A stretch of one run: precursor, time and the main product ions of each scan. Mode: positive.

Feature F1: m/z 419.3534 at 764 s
86.0962:5 87.1002:6 140.9827:7 141.0559:7 146.0717:5 153.0553:100 154.0591:5 155.0134:4 159.0124:5 163.0181:17 167.0380:5 181.0063:4 184.0732:33 184.9893:5 185.0087:6 199.0255:9 215.0092:9 267.0764:4 337.1933:4 363.1877:8 378.7076:4 419.3515:73

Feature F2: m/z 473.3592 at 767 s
147.0477:4 147.1149:5 152.1139:3 165.0506:3 188.0195:4 209.1182:4 241.0504:3 251.0508:3 256.2413:4 262.2713:6 267.0953:3 356.0170:4 419.2548:4 419.4993:4 436.3663:4 441.2275:3 441.3315:100 442.3380:30 443.3383:8 459.3296:4 471.3242:12 473.3606:46

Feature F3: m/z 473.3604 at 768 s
93.0728:9 137.0119:8 157.0138:7 165.0161:6 167.0627:9 171.0152:8 179.1049:9 197.1114:6 268.1245:6 299.2628:7 322.0149:10 327.2117:7 357.8793:6 405.2230:6 412.2437:7 412.7456:9 435.8006:8 441.3351:100 442.3326:15 443.3367:18 471.3343:26 473.3638:29

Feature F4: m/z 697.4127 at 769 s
101.0748:4 124.9982:16 152.1153:4 166.0565:3 173.0939:4 183.0981:3 183.1729:3 183.9896:3 184.0737:100 185.0730:4 224.1078:3 294.2157:6 359.2091:5 561.4766:3 670.2064:3 675.5981:6 683.6725:3 693.5378:3 694.4551:6 694.5222:6 694.6159:9 697.4142:73

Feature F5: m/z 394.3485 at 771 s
83.0841:8 95.0518:4 98.9848:4 106.0678:3 121.0550:5 124.9999:4 132.1040:6 134.0973:11 140.9652:3 173.1354:3 183.0664:3 184.0752:15 188.0121:4 193.0876:4 236.8945:3 261.1386:4 261.2265:4 323.2692:5 358.2515:4 364.7693:3 375.2025:4 394.3482:100

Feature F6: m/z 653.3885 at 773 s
121.0982:3 123.1186:4 143.0161:4 157.0133:4 180.0853:4 184.0768:12 185.0746:5 271.1560:5 273.9989:4 317.2110:3 331.1473:4 340.3096:4 341.0079:3 370.3436:5 386.1392:3 417.2612:3 421.2334:4 421.2717:5 481.2125:4 533.2378:4 651.3743:4 653.3860:100

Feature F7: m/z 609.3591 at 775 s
83.0883:3 91.0481:3 93.0376:3 101.0677:3 165.0937:3 184.0764:17 227.0794:3 231.1158:3 250.0394:3 269.2612:3 271.1543:4 282.2786:5 310.3169:3 477.4727:3 488.3533:3 521.1851:3 528.4494:3 549.0047:4 564.5604:3 587.2260:3 606.5159:4 609.3637:100

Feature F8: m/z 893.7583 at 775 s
81.0687:5 124.9979:6 159.1189:8 163.1107:13 165.0905:30 177.0886:5 184.0735:73 185.0757:8 189.1227:6 191.1050:8 205.1222:9 233.1526:5 236.2359:9 275.1992:5 285.0104:6 429.3754:100 430.3787:24 431.3813:12 503.3335:5 552.3531:5 597.0795:5 891.6736:6

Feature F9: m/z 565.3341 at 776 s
83.0838:4 119.1136:6 123.1142:4 131.0874:4 133.0880:4 163.1173:5 199.0564:4 223.1324:7 257.1357:4 282.2777:15 299.3127:6 300.3303:4 308.2704:5 310.3107:13 311.3194:5 322.2813:5 392.3630:5 454.8893:5 562.4874:13 563.5096:4 563.5698:4 565.3349:100

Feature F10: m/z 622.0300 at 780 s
184.0761:2 225.9320:3 227.9267:3 228.9063:3 229.9215:3 243.9409:3 245.9372:4 268.9249:3 269.9328:4 287.9492:4 290.9221:5 329.9597:3 331.9519:7 393.9669:5 415.9665:3 455.9847:3 475.9902:3 477.9886:6 540.0071:14 541.0089:3 558.0169:3 622.0297:100

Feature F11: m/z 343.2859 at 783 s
82.0653:5 84.0926:5 85.1017:4 104.1055:7 109.0992:7 113.1319:4 124.9986:8 125.0180:4 126.1350:5 135.1212:5 138.0686:4 164.0773:4 173.0113:4 175.1540:4 184.0751:100 185.0732:13 203.0148:4 227.1199:7 264.2690:72 265.2705:11 266.2751:4 341.1732:9

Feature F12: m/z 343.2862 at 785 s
79.0558:5 81.0713:5 85.1019:8 86.0969:4 97.0672:6 98.9821:5 123.0445:8 125.0003:8 152.0786:4 165.1062:4 174.9933:4 184.0728:100 185.0767:7 236.1896:4 239.2432:8 264.2690:43 264.8757:4 265.2722:11 315.1631:7 322.2625:6 341.1249:5 341.1561:4

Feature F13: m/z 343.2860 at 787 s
82.0647:3 85.0988:3 95.0166:3 99.0735:2 104.1115:3 110.1010:3 124.9990:14 149.0942:3 184.0730:100 185.0761:4 209.0763:3 238.0541:3 239.2381:3 250.2513:4 256.2629:4 264.1103:2 264.2672:46 264.3258:4 265.2692:6 271.1462:3 284.2927:2 341.2766:3

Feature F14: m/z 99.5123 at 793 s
78.9987:40 88.0054:64 89.0029:32 97.0086:100 98.0061:56

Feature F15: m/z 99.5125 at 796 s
83.9972:31 88.0060:100 97.0100:93

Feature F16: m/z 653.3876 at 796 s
99.0828:3 123.0393:5 126.0256:3 133.1013:3 175.1480:3 234.2293:3 237.0983:4 287.2571:3 293.2095:3 295.1489:3 311.2878:4 315.1353:3 319.2312:6 331.1441:3 337.2792:3 375.2610:3 468.2895:3 639.8479:3 650.6599:3 651.3515:4 651.5147:5 653.3871:100

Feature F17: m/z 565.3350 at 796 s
115.0834:4 154.0336:4 177.0946:6 193.1184:3 196.9934:3 209.0811:3 233.1177:5 267.2643:3 282.2791:13 284.2825:3 299.3065:6 310.3080:15 328.3481:3 363.1193:3 454.2058:3 505.3653:5 546.5171:3 550.4694:3 558.4116:4 562.4857:16 563.5022:4 565.3370:100

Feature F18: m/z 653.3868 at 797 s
91.0545:3 95.0835:2 124.9989:3 143.1090:3 163.1506:2 177.1206:3 184.0754:6 214.0785:2 227.1061:3 256.0946:2 256.2935:2 259.1310:2 279.1347:3 303.1602:3 311.1960:2 323.2534:2 373.2010:3 471.7943:3 516.2363:4 649.4352:3 650.3331:2 653.3907:100

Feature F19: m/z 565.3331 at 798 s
81.0723:4 84.0866:3 109.1109:3 115.0716:4 123.1178:3 153.0062:3 155.0306:3 270.8459:3 271.1228:3 282.2786:16 283.2801:8 299.3026:6 309.3238:7 310.3073:13 396.3771:3 477.4273:3 562.4609:6 562.5110:6 563.3815:9 563.4197:4 563.5419:3 565.3362:100

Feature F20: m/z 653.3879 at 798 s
125.0028:3 155.0300:3 157.1236:2 184.0733:6 184.9798:2 187.1130:3 189.1263:2 189.1558:3 216.1011:2 224.0624:3 228.1022:3 280.2657:2 313.2772:2 315.1449:2 321.1677:3 484.2318:2 509.2861:3 607.3781:3 610.2631:2 647.9083:3 650.4589:5 653.3884:100

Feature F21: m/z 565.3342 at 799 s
123.0424:5 164.0860:3 184.0672:6 185.0848:3 193.0840:3 216.1349:3 282.2768:14 283.2767:4 294.2634:5 309.3319:6 310.3097:17 312.3263:3 359.1629:3 404.2482:3 435.3997:4 562.4889:9 562.6036:3 563.2867:3 563.3112:3 563.4008:3 563.5112:4 565.3311:100

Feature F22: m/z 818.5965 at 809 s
125.0008:7 184.0737:100 185.0781:11 186.0773:3 355.0675:3 784.5823:2 814.6235:8 815.6257:3 818.6010:10

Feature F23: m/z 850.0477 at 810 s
86.0953:3 125.0000:11 167.9387:2 184.0741:100 185.0777:12 245.9308:3 299.0612:3 371.0936:2 372.1056:3 665.5166:2 675.9838:2 789.4941:2 807.9976:25 809.0036:5 828.5901:3 833.5985:4 834.6068:8 835.6050:6 836.6030:2 846.6294:3 847.6108:2 850.0429:3

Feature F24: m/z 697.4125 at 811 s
86.0960:5 124.9995:11 184.0734:100 697.4179:18

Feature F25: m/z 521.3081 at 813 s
118.0878:2 127.0748:2 147.0646:5 167.0543:5 184.0776:14 186.0808:2 221.0838:3 225.0451:9 227.1231:2 238.2506:2 250.2494:6 281.0437:3 299.0645:4 315.1479:2 345.9785:3 414.1297:3 415.0426:2 503.3100:2 506.4958:5 519.2302:3 519.3134:2 521.3079:100

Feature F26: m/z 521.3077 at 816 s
83.0470:3 97.0640:7 105.0738:4 117.9565:3 126.0319:3 140.9859:3 147.0617:3 152.0735:3 157.0847:3 167.0618:3 179.0767:3 184.0730:18 215.0246:3 225.0441:3 235.1336:4 280.2686:3 299.0623:3 300.0620:5 325.9940:3 347.1341:3 449.2453:3 521.3069:100

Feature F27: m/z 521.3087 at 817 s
124.9976:3 149.0420:4 150.1261:3 156.0212:3 163.0142:3 167.0563:4 177.1256:3 183.0626:3 184.0728:12 191.1037:3 199.1597:4 246.1774:3 263.2346:3 281.0435:3 299.0597:10 300.0612:3 301.0536:4 344.9734:4 359.1599:3 389.3389:3 513.9341:3 521.3101:100

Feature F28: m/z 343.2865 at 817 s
85.1001:18 93.0684:13 95.0873:10 104.1049:21 115.0772:11 123.0769:10 125.0002:33 125.0633:19 139.1498:15 149.1282:13 155.0695:20 167.1078:12 184.0751:95 185.0839:13 236.2338:11 237.1069:15 255.1167:24 264.2694:100 270.9162:13 290.1340:12 341.2524:21 343.2895:29

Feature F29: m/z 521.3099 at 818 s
101.0615:3 131.0330:3 151.1532:5 157.0880:3 167.0544:3 171.1399:3 184.0739:6 223.0715:3 224.0994:3 253.9161:3 279.1877:4 281.0494:4 297.2895:3 299.0716:11 341.1303:3 362.9907:4 403.2010:3 410.1901:3 457.2545:3 460.1584:3 502.3230:3 521.3076:100

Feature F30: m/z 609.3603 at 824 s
136.0280:2 183.1362:2 184.0770:2 233.1929:2 237.0933:2 265.1402:2 282.2805:8 310.3073:10 327.0697:3 327.3449:2 340.3610:3 439.1950:6 495.2639:6 497.2408:2 551.3307:3 565.5707:10 566.5734:2 606.4037:2 607.3154:2 607.3877:6 607.5294:2 609.3611:100

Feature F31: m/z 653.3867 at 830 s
101.0706:2 117.0897:3 149.0468:2 155.0326:2 183.0987:2 184.0741:4 185.0771:2 207.1050:2 251.1270:3 275.0845:2 282.2821:4 283.1754:2 310.3221:3 318.2517:2 492.3015:2 545.0309:2 565.5758:3 566.5565:2 607.3757:2 609.3806:3 651.4260:2 653.3881:100

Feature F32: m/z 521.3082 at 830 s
104.1086:5 125.0006:5 143.0674:3 184.0707:12 197.0869:4 223.0634:5 225.0589:4 237.1134:3 243.1212:3 244.2167:3 262.1275:3 266.2463:3 281.0469:3 299.0591:6 300.0618:4 301.0083:3 326.9611:3 351.1934:3 389.2566:3 451.2152:3 503.1010:3 521.3074:100

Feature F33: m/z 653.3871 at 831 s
115.1115:2 117.0930:3 121.1062:2 125.0868:3 137.1323:3 151.1478:3 165.0224:3 173.1538:5 194.9848:3 227.1315:2 228.0876:3 255.1259:4 282.2849:3 310.3185:3 311.1004:3 551.2752:2 609.4270:7 610.4268:3 650.4335:5 650.4904:3 651.5659:3 653.3887:100

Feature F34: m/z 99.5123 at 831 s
97.0085:100 98.0064:27

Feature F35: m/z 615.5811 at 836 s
75.0449:3 109.1019:3 137.0947:4 142.0188:3 153.0508:5 165.1302:3 183.9540:3 184.0731:6 192.9800:4 227.0966:3 267.0053:3 269.1406:7 269.9387:3 331.9619:3 337.1826:4 363.3270:3 490.8752:4 527.2908:3 594.9301:3 612.3763:5 613.3502:4 615.5820:100

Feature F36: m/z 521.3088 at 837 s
149.0446:7 152.9992:3 183.0626:3 184.0718:13 190.9996:4 215.1162:3 223.0655:7 236.2363:4 237.2442:3 239.0606:3 264.2714:8 282.1068:4 299.0664:11 300.0558:7 330.9684:3 340.1569:3 362.0223:3 389.7562:4 490.5008:5 491.2150:3 518.3537:4 521.3100:100

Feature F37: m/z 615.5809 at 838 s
109.1044:3 123.0755:3 132.1039:3 137.0595:5 154.9947:3 158.0909:2 167.9349:3 185.0173:3 195.0934:3 196.0668:2 245.9426:4 259.9139:2 273.0961:3 277.1772:2 310.2939:3 576.9981:3 580.1294:3 612.3711:5 613.2870:3 613.3416:4 613.4625:3 615.5807:100

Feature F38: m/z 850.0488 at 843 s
77.0562:4 86.0953:12 146.9817:18 184.0731:100 185.0797:6 228.9184:5 319.9342:5 341.0335:5 399.1766:5 506.3743:5 513.3493:5 665.5180:10 666.5136:6 667.5170:9 673.5367:4 807.9985:48 810.0088:4 834.5965:7 846.6558:4 847.5329:4 847.5955:5 850.0379:5

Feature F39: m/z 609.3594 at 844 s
115.0766:2 183.0632:2 184.0730:2 193.1227:4 197.0841:3 266.2853:2 269.2842:2 271.1085:2 272.1272:2 310.3247:2 323.2966:2 428.8574:2 563.3369:2 606.4134:2 606.4581:4 607.2887:2 607.3273:2 607.4686:3 607.5227:2 607.5748:2 607.6034:2 609.3586:100

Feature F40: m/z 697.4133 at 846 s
125.0005:12 184.0734:100 697.4138:52

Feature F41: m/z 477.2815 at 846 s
137.0504:3 140.1155:3 163.0724:6 293.1379:4 295.0799:4 297.1736:3 305.2518:4 307.1022:3 325.2353:4 339.2925:4 345.1519:3 353.2000:3 361.1818:3 363.1750:5 365.1569:4 418.2090:4 419.2324:4 432.3727:5 455.9334:6 475.3127:7 475.4203:4 477.2813:100

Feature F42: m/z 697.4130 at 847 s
86.0969:3 104.1090:3 125.0001:10 184.0733:100 447.2061:2 697.4157:50

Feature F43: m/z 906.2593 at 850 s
149.0431:32 167.0530:20 184.0746:24 207.0323:21 221.0935:20 225.0422:56 239.0934:31 265.0191:20 285.0135:31 299.0652:58 305.9815:93 341.0200:22 342.0219:19 355.0663:50 356.0668:22 359.0285:36 429.0887:100 430.0833:59 431.0759:20 902.4592:28 903.4672:31 906.2638:35

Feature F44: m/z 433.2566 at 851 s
115.9643:7 119.0873:6 146.0672:5 148.0735:6 150.9915:5 170.9966:8 184.0723:11 184.9837:5 191.9981:5 197.1145:5 205.1236:5 209.0838:6 228.9973:5 267.0984:5 291.1174:6 305.0884:7 321.1275:5 343.3400:6 373.2148:5 385.7172:5 413.2848:5 433.2596:100

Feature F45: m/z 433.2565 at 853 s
99.1161:10 100.0861:9 118.0848:9 140.9889:9 141.0899:8 165.0952:18 166.0963:11 167.0986:8 179.0907:13 184.0812:18 185.0766:11 191.0950:8 193.0542:10 202.1290:8 203.0262:13 207.1267:8 213.0393:8 237.1123:9 366.2065:8 395.1083:8 431.2025:9 433.2586:100

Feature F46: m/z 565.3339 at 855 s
100.0466:2 123.0416:2 149.0625:3 179.9806:3 209.1160:4 216.8943:2 245.0525:2 263.1554:2 282.2810:37 283.2829:4 295.1440:3 299.3048:4 300.3113:3 309.3323:2 310.3125:30 311.3159:13 364.1779:2 438.0601:3 562.3821:2 563.3447:4 563.4518:3 565.3386:100

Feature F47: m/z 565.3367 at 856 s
89.0619:2 156.1038:2 189.1240:2 199.0937:3 281.2936:5 282.2528:3 282.2778:17 283.2798:4 293.1742:2 299.2993:2 309.3248:7 310.3098:16 311.3149:4 315.1377:2 327.3375:2 367.1449:2 493.2308:3 507.2504:2 519.3462:2 531.3705:2 563.2438:2 565.3379:100

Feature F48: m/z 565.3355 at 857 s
153.0602:2 155.0315:4 210.1292:3 228.1290:2 245.1874:2 263.1230:2 271.0876:2 279.1284:2 281.2910:4 282.2800:25 283.2976:2 299.3067:4 309.3288:9 310.3090:20 311.3167:4 378.1510:3 397.1859:2 481.2272:2 495.9690:2 563.3076:2 563.4359:2 565.3343:100

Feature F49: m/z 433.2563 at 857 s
86.1003:6 101.0585:7 114.9660:6 122.0948:5 123.0811:6 165.0914:6 177.0926:7 184.0717:21 190.9127:6 209.0418:7 224.9842:5 232.9439:5 239.0438:7 283.2567:6 304.1442:6 307.1091:5 309.2090:7 320.0309:6 430.3684:6 431.2764:7 431.3908:7 433.2581:100

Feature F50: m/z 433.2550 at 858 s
84.0912:8 99.0809:9 122.1026:7 123.0437:6 131.0694:8 149.0963:7 154.9653:8 154.9895:10 165.0894:10 183.0983:7 191.0002:7 203.1076:7 252.0260:6 267.1143:8 293.1749:6 305.1756:7 327.1619:9 363.1901:7 430.3796:7 431.1917:6 431.3459:10 433.2596:100

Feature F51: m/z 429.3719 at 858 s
85.1020:22 90.9787:16 122.0730:14 132.0897:15 149.0932:15 163.1147:28 165.0906:61 165.1658:14 167.0714:19 191.1446:18 192.1157:19 219.1465:16 224.0348:19 247.1698:15 267.1284:26 314.3609:16 392.1738:15 427.1666:19 427.1839:16 427.2296:34 427.2997:38 429.3762:100

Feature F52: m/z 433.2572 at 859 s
133.1030:6 138.1019:6 155.0022:6 165.0900:10 186.9918:7 198.9940:9 200.0290:7 205.1226:6 213.0383:7 217.0409:9 219.0985:6 221.1148:7 243.1212:6 265.0627:8 267.1102:8 323.1313:7 326.9894:9 339.1700:7 361.0397:6 397.3076:6 431.3357:7 433.2570:100

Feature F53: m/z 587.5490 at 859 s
127.0749:7 137.0510:9 152.0289:6 177.0876:7 178.1332:9 181.0827:8 221.0816:9 235.1330:8 249.0678:11 253.1036:8 273.1127:7 283.2742:8 305.9630:6 310.3196:11 402.0012:7 529.4029:8 530.3071:8 584.3203:10 585.3131:7 585.3533:10 585.4348:7 587.5498:100

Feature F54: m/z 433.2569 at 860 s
86.0961:5 99.0835:5 111.0815:5 113.0607:8 134.1056:5 165.0937:7 165.1111:6 184.0722:12 192.1033:6 197.1223:5 209.1179:5 222.0535:5 256.9154:5 265.0678:5 286.1951:5 333.2159:6 365.1830:6 386.1210:5 430.3706:6 431.3494:7 431.3722:5 433.2572:100

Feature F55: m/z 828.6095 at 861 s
86.0962:5 124.9996:11 146.9797:3 184.0734:100 185.0759:5 305.9803:5 808.5865:5 809.5957:3 810.6008:8 811.6045:4 825.4702:3 826.4841:3

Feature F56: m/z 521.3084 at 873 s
130.9948:3 164.1038:3 165.0880:3 176.9908:2 183.0674:3 184.0743:22 185.0776:3 225.0411:2 227.1319:3 249.9940:3 299.0599:5 299.1600:3 323.8211:3 335.1855:2 409.1779:2 479.2626:3 480.2487:2 482.0118:3 503.0957:2 518.3445:3 519.3527:3 521.3079:100

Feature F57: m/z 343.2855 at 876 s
85.0303:7 86.0962:12 125.9965:13 135.0503:8 138.0671:9 165.1130:9 183.0559:7 184.0724:100 205.0127:11 209.0744:15 211.0917:9 211.8920:7 218.9227:9 231.9102:9 236.2364:20 264.2663:34 265.2674:14 266.2742:10 284.2973:14 341.1316:10 341.1591:12 341.1999:11

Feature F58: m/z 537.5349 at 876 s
254.2510:3 281.2965:17 282.2792:100 283.2845:22 284.2833:4 299.3082:20 300.3101:5 310.3077:2 311.3093:2 537.5388:58

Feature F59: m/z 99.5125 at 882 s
78.9991:13 79.9968:2 83.9974:2 88.0045:59 89.0021:12 97.0097:100 98.0070:24

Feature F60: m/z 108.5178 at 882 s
78.0001:14 78.9971:15 88.0051:69 89.0032:17 97.0085:100 97.9487:13 98.0146:55 105.9941:13 106.0153:60 107.0147:35

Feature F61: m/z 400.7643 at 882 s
86.0966:6 125.0006:7 166.0635:4 184.0738:100 185.0763:7 258.0045:4 272.9908:5 294.1577:18 295.1583:8 301.1592:4 302.1552:6 371.2478:22 371.7479:14 372.2446:9 380.2517:30 380.7524:13 381.2470:10 381.7510:8 389.2579:60 389.7592:26 390.2565:23 390.7581:11

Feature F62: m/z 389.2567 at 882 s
79.0526:16 86.0949:33 95.0848:18 157.9912:14 168.9925:23 184.0739:100 195.0671:14 197.0473:19 198.9994:15 205.0034:19 222.9697:19 225.1041:15 256.0384:14 261.0985:15 278.9887:15 294.1595:20 295.9766:16 345.1650:17 371.2361:16 371.8600:17 373.2566:19 387.2477:29

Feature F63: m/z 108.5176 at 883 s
75.9437:8 77.9422:3 79.0000:11 84.0059:4 85.0092:4 87.0074:3 88.0035:34 89.0045:9 93.0091:4 96.0097:3 97.0101:100 98.0121:45 99.0880:3 106.0163:69

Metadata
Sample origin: Homo sapiens
Acquired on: maXis 4G
Preparation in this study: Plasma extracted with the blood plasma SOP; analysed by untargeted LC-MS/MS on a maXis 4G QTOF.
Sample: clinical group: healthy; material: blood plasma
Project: Nobel twin study blood plasma
